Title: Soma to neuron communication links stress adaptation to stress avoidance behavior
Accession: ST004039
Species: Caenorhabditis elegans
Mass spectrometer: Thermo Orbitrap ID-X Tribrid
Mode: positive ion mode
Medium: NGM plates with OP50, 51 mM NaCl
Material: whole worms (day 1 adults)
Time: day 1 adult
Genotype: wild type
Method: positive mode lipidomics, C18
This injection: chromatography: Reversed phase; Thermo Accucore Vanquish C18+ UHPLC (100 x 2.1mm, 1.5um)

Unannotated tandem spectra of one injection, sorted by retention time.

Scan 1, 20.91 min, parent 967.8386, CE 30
ProductMz | RA
:-: | :-:
142.918 | 78.8
275.272 | 100.0
443.103 | 92.3
531.900 | 78.5

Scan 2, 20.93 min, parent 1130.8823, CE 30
ProductMz | RA
:-: | :-:
149.386 | 100.0
149.745 | 72.4
233.159 | 93.3
236.803 | 91.0

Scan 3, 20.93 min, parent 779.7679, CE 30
ProductMz | RA
:-: | :-:
116.143 | 100.0
135.594 | 59.3
149.352 | 51.1
154.077 | 52.3
184.074 | 69.8

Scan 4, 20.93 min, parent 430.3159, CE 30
ProductMz | RA
:-: | :-:
83.093 | 48.8
85.898 | 56.9
88.112 | 100.0
102.128 | 69.0
116.930 | 55.8
212.943 | 55.9
222.230 | 55.5

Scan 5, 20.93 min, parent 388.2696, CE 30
ProductMz | RA
:-: | :-:
55.031 | 46.7
73.911 | 41.6
88.112 | 100.0
202.041 | 44.8
218.998 | 39.3

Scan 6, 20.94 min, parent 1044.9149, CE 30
ProductMz | RA
:-: | :-:
601.517 | 100.0
632.513 | 86.8
834.861 | 85.3

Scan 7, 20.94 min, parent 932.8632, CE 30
ProductMz | RA
:-: | :-:
102.127 | 100.0

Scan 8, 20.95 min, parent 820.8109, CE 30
ProductMz | RA
:-: | :-:
95.085 | 25.2
102.128 | 53.2
104.005 | 26.2
105.886 | 25.2
184.074 | 69.2
482.454 | 23.5
535.473 | 100.0
561.481 | 26.4
575.502 | 29.1

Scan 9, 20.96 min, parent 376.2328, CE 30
ProductMz | RA
:-: | :-:
88.112 | 100.0
208.051 | 74.0
208.946 | 72.5
314.711 | 91.9

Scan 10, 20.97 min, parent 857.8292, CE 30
ProductMz | RA
:-: | :-:
93.069 | 26.4
95.086 | 100.0
97.101 | 77.1
109.101 | 85.7
121.101 | 57.6
123.117 | 48.1
135.116 | 25.6
281.111 | 28.8
387.000 | 32.6
575.503 | 42.9
577.525 | 42.4
587.508 | 39.1
589.521 | 44.1
601.517 | 30.2

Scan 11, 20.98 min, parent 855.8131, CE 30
ProductMz | RA
:-: | :-:
250.253 | 100.0
354.213 | 50.5
509.738 | 55.5

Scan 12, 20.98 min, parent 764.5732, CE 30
ProductMz | RA
:-: | :-:
102.127 | 100.0
102.896 | 4.6
194.115 | 5.5
489.489 | 5.2
639.716 | 5.3

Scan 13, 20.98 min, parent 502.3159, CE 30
ProductMz | RA
:-: | :-:
88.112 | 100.0
125.878 | 17.0
277.727 | 17.3
457.759 | 17.6

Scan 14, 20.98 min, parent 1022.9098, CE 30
ProductMz | RA
:-: | :-:
114.195 | 95.9
229.680 | 87.6
251.406 | 95.3
379.485 | 91.8
543.694 | 96.2
639.092 | 100.0

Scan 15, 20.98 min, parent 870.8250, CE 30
ProductMz | RA
:-: | :-:
91.476 | 84.3
157.737 | 87.6
172.024 | 100.0
257.806 | 99.9
376.649 | 89.6

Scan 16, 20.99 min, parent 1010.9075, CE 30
ProductMz | RA
:-: | :-:
165.967 | 76.1
224.952 | 77.5
314.137 | 94.4
355.139 | 79.8
496.420 | 100.0
522.977 | 90.5
760.439 | 87.7
896.945 | 86.5

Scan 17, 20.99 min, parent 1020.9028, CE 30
ProductMz | RA
:-: | :-:
346.867 | 100.0
373.329 | 91.4

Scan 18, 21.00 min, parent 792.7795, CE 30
ProductMz | RA
:-: | :-:
102.128 | 100.0
184.073 | 40.6
499.911 | 29.1
745.743 | 31.3

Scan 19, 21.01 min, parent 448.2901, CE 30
ProductMz | RA
:-: | :-:
53.369 | 59.0
54.141 | 63.6
88.112 | 100.0
217.379 | 56.1
287.060 | 56.0
316.677 | 59.0

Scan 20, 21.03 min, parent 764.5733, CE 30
ProductMz | RA
:-: | :-:
83.784 | 9.8
102.128 | 100.0
107.303 | 9.5
199.639 | 9.7
340.806 | 10.3

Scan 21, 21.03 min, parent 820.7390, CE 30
ProductMz | RA
:-: | :-:
184.073 | 100.0
535.476 | 40.7
544.372 | 33.7
575.502 | 36.9

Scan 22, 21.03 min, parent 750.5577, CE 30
ProductMz | RA
:-: | :-:
88.112 | 100.0
96.634 | 9.4
108.712 | 8.8
218.686 | 9.8

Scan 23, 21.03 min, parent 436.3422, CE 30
ProductMz | RA
:-: | :-:
85.111 | 100.0
104.993 | 69.9
189.997 | 72.2
227.983 | 68.9
244.200 | 91.6
338.356 | 84.9

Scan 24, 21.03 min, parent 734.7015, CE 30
ProductMz | RA
:-: | :-:
77.581 | 100.0
98.600 | 97.6
124.910 | 94.6
461.675 | 95.5

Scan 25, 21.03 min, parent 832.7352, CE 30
ProductMz | RA
:-: | :-:
126.966 | 87.7
184.073 | 100.0
207.795 | 85.6

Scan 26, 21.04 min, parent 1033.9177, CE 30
ProductMz | RA
:-: | :-:
110.951 | 90.8
117.027 | 87.7
955.912 | 100.0

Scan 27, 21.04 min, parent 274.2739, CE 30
ProductMz | RA
:-: | :-:
51.724 | 38.4
60.575 | 29.4
96.870 | 30.5
132.577 | 38.9
152.699 | 35.0
248.884 | 30.4
274.274 | 100.0

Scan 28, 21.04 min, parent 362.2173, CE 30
ProductMz | RA
:-: | :-:
62.827 | 100.0
89.457 | 93.5
107.984 | 84.9
113.758 | 83.9

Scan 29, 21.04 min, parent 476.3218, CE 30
ProductMz | RA
:-: | :-:
75.090 | 42.5
88.112 | 100.0
96.043 | 40.4
102.128 | 90.1

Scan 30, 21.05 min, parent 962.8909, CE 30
ProductMz | RA
:-: | :-:
102.127 | 100.0
103.131 | 27.8
498.707 | 19.8

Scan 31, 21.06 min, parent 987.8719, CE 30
ProductMz | RA
:-: | :-:
103.131 | 83.2
116.143 | 100.0
377.741 | 69.9
589.534 | 75.7

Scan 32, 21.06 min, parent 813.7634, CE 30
ProductMz | RA
:-: | :-:
97.121 | 57.1
156.873 | 55.1
184.074 | 100.0
290.870 | 54.7
539.488 | 69.5
540.493 | 64.4
629.222 | 62.5
697.569 | 63.6

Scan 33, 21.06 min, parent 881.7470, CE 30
ProductMz | RA
:-: | :-:
98.111 | 16.2
881.749 | 100.0

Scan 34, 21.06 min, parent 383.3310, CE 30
ProductMz | RA
:-: | :-:
142.545 | 21.7
290.597 | 20.5
328.583 | 19.8
383.331 | 100.0

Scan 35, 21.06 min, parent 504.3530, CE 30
ProductMz | RA
:-: | :-:
88.112 | 100.0
175.208 | 65.4
187.772 | 68.1
451.796 | 74.0

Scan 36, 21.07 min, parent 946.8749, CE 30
ProductMz | RA
:-: | :-:
102.128 | 100.0
103.131 | 10.8

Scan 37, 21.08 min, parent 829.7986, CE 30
ProductMz | RA
:-: | :-:
115.117 | 58.2
184.074 | 76.3
200.184 | 59.8
395.985 | 51.4
404.161 | 54.1
524.945 | 61.6
570.548 | 100.0

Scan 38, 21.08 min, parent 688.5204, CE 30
ProductMz | RA
:-: | :-:
89.060 | 81.9
98.997 | 27.6
133.086 | 100.0
184.076 | 29.4
278.197 | 30.1

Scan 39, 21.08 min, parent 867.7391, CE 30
ProductMz | RA
:-: | :-:
95.085 | 4.9
111.117 | 3.6
303.689 | 3.4
304.064 | 3.1
577.517 | 5.6
581.529 | 5.1
599.499 | 7.4
867.739 | 100.0

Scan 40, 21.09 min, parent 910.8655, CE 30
ProductMz | RA
:-: | :-:
102.128 | 100.0
103.131 | 30.6
186.113 | 26.3
211.151 | 29.3
284.278 | 28.9
422.929 | 29.8

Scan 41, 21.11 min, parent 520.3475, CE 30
ProductMz | RA
:-: | :-:
88.112 | 100.0
102.128 | 75.6
111.043 | 55.9
214.145 | 57.7
297.850 | 64.8
359.082 | 59.0

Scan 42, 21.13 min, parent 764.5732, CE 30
ProductMz | RA
:-: | :-:
91.961 | 4.3
102.127 | 100.0
113.991 | 4.3
329.839 | 4.6
601.010 | 4.6
642.239 | 4.9

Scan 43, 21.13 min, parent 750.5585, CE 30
ProductMz | RA
:-: | :-:
88.112 | 100.0
164.079 | 9.1
261.177 | 8.1
293.358 | 8.4
545.977 | 8.1
672.126 | 7.8

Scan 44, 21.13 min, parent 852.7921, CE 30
ProductMz | RA
:-: | :-:
91.337 | 96.5
114.251 | 92.4
155.218 | 92.7
198.495 | 100.0
205.185 | 95.4

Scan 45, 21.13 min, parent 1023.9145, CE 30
ProductMz | RA
:-: | :-:
283.912 | 79.5
298.004 | 83.3
422.109 | 84.4
526.286 | 100.0
913.207 | 92.0

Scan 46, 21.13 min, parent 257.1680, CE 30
ProductMz | RA
:-: | :-:
83.285 | 29.7
217.327 | 30.3
257.169 | 100.0

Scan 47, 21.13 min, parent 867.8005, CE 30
ProductMz | RA
:-: | :-:
95.085 | 77.2
310.368 | 43.0
326.868 | 39.0
427.279 | 51.5
514.565 | 43.6
577.520 | 65.2
578.527 | 45.6
579.521 | 49.6
580.530 | 69.1
599.502 | 100.0
631.439 | 41.9
733.104 | 46.1

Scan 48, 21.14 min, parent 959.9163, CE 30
ProductMz | RA
:-: | :-:
102.127 | 100.0

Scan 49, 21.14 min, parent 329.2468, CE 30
ProductMz | RA
:-: | :-:
88.112 | 40.9
102.128 | 100.0
224.023 | 21.7
260.777 | 22.1

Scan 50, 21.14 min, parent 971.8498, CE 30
ProductMz | RA
:-: | :-:
102.127 | 100.0
108.426 | 4.7
127.680 | 4.8
154.478 | 4.4
239.386 | 4.5
425.364 | 4.3

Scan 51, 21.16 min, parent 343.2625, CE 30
ProductMz | RA
:-: | :-:
97.901 | 17.9
102.127 | 100.0
170.176 | 20.2
205.810 | 19.4

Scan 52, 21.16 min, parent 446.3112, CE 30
ProductMz | RA
:-: | :-:
53.491 | 34.3
62.592 | 34.0
88.112 | 100.0
100.836 | 32.2
127.208 | 30.9
242.737 | 32.1
272.902 | 31.7

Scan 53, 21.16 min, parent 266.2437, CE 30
ProductMz | RA
:-: | :-:
56.432 | 4.1
71.838 | 4.0
73.255 | 5.0
78.770 | 4.4
96.376 | 4.3
102.128 | 100.0
134.020 | 4.7
185.241 | 4.3
208.751 | 3.8
228.375 | 4.4

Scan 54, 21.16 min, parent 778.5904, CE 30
ProductMz | RA
:-: | :-:
116.144 | 100.0
136.691 | 32.8
146.596 | 38.2
551.665 | 36.4

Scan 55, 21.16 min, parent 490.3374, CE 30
ProductMz | RA
:-: | :-:
63.187 | 59.0
88.112 | 89.7
102.128 | 100.0
125.070 | 57.6
165.567 | 56.9
252.616 | 56.9

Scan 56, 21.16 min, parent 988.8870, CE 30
ProductMz | RA
:-: | :-:
103.131 | 100.0
107.806 | 18.4
116.143 | 19.7
526.306 | 19.9

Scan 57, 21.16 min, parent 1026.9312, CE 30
ProductMz | RA
:-: | :-:
149.022 | 100.0
186.083 | 98.1
416.500 | 90.5

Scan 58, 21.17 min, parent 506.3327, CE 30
ProductMz | RA
:-: | :-:
88.112 | 100.0
145.103 | 40.6
169.201 | 36.6
286.821 | 45.5
383.418 | 40.0

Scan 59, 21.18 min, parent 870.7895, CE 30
ProductMz | RA
:-: | :-:
95.085 | 57.9
348.135 | 35.4
350.051 | 35.8
400.450 | 38.2
603.536 | 100.0

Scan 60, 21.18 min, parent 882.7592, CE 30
ProductMz | RA
:-: | :-:
147.956 | 9.3
178.275 | 8.9
237.358 | 10.1
239.239 | 12.6
882.758 | 100.0

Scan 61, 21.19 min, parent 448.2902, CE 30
ProductMz | RA
:-: | :-:
50.788 | 40.3
88.112 | 100.0
108.951 | 35.9

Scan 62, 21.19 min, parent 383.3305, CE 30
ProductMz | RA
:-: | :-:
51.758 | 22.0
52.190 | 23.3
64.483 | 24.0
65.896 | 21.7
71.258 | 22.7
84.324 | 21.4
112.491 | 22.6
115.695 | 23.4
118.682 | 21.3
245.599 | 24.7
383.330 | 100.0

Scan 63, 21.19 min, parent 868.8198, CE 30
ProductMz | RA
:-: | :-:
92.939 | 76.9
125.677 | 100.0
136.743 | 79.2
381.723 | 87.5
